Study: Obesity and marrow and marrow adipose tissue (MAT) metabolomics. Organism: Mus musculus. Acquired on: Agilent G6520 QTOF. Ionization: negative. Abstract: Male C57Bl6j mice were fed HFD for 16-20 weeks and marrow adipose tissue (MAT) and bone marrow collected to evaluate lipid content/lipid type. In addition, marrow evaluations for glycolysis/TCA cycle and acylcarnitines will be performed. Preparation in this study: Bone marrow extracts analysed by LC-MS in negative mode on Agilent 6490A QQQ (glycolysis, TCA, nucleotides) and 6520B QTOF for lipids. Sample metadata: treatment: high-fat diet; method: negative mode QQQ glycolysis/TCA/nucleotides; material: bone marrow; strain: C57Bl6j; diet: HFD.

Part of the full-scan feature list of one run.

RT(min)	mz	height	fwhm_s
3.19	293.212	4.6e4	7
3.21	197.155	9.1e3	17
3.21	157.037	6.6e3	23
3.24	359.224	4.2e4	15
3.24	375.219	6.8e3	38
3.27	294.206	7.9e3	9
3.29	311.224	1.9e4	20
3.29	361.239	1.2e4	29
3.32	854.501	1.0e4	11
3.34	834.532	9.6e4	13
3.34	838.561	2.2e4	13
3.36	796.547	1.1e4	16
3.37	810.532	2.0e5	14
3.37	832.516	3.7e4	14
3.37	171.139	1.5e4	20
3.37	365.271	6.9e3	20
3.39	830.500	1.1e4	14
3.46	599.322	1.3e5	25
3.46	806.500	5.2e4	14
3.46	808.515	4.6e4	15
3.49	788.545	6.0e4	15
3.51	786.532	1.3e5	14
3.51	782.500	6.5e4	15
3.52	157.123	1.4e4	23
3.54	597.306	1.8e4	26
3.57	619.291	7.3e4	24
3.57	335.224	3.5e4	41
3.57	221.083	3.3e4	18
3.57	337.239	2.8e4	18
3.59	760.515	3.5e4	16
3.61	758.500	2.2e4	16
3.62	571.291	1.5e4	25
3.62	391.213	1.1e4	26
3.62	595.291	8.7e3	24
3.64	379.249	8.3e3	22
3.65	585.342	8.4e3	29
3.65	143.108	8.1e3	17
3.67	351.219	3.9e4	19
3.67	387.195	2.6e4	15
3.67	333.208	1.6e4	18
3.72	164.072	2.2e5	30
3.72	116.072	8.7e4	56
3.72	353.233	1.3e4	29
3.72	147.046	1.2e4	31
3.74	169.007	1.0e4	54
3.74	457.172	6.4e3	39
3.75	125.018	3.2e4	50
3.75	228.082	1.6e4	54
3.75	175.044	7.9e3	145
3.80	451.092	1.4e4	44
3.85	146.082	1.8e4	59
3.85	264.059	9.5e3	56
3.90	148.044	4.0e4	37
3.90	203.083	3.3e4	24
3.94	182.013	1.8e4	16
3.94	587.092	8.4e3	37
3.94	88.041	7.3e3	73
3.95	196.075	8.9e3	54
3.97	485.125	1.1e4	34
4.04	483.118	2.2e5	33
4.04	482.122	5.2e4	34
4.04	237.092	1.4e4	48
4.07	115.068	1.1e4	13
4.10	179.056	1.1e4	87
4.10	215.034	1.1e4	90
4.10	282.085	6.7e3	37
4.14	369.229	1.0e4	35
4.15	329.234	8.1e3	18
4.17	114.056	1.2e5	49
4.17	130.085	8.1e3	43
4.19	316.119	6.6e3	88
4.20	130.053	1.0e4	51
4.27	292.073	2.6e4	55
4.28	135.032	2.2e5	25
4.40	190.055	2.2e4	11
4.43	166.018	8.7e4	11
4.47	248.974	2.5e4	79
4.52	469.103	2.6e4	33
4.53	468.107	7.4e3	32
4.53	152.003	6.8e3	13
4.58	267.075	1.6e5	19
4.58	325.032	7.7e3	16
4.60	303.052	2.8e4	19
4.70	181.967	8.7e3	9
4.72	180.067	5.2e4	29
4.75	352.124	7.7e3	14
4.77	286.979	1.2e4	14
4.77	392.091	1.1e4	33
4.80	537.010	7.4e3	20
4.93	499.054	7.5e4	20
4.93	874.100	2.2e4	17
4.95	749.085	3.5e4	18
4.95	624.070	1.6e4	18
4.95	374.039	1.0e4	21
4.96	249.023	1.3e5	31
5.01	251.021	1.4e4	33
5.03	124.008	1.6e6	89
5.08	771.067	3.1e4	22
5.08	896.082	8.9e3	21
5.08	646.052	8.6e3	23
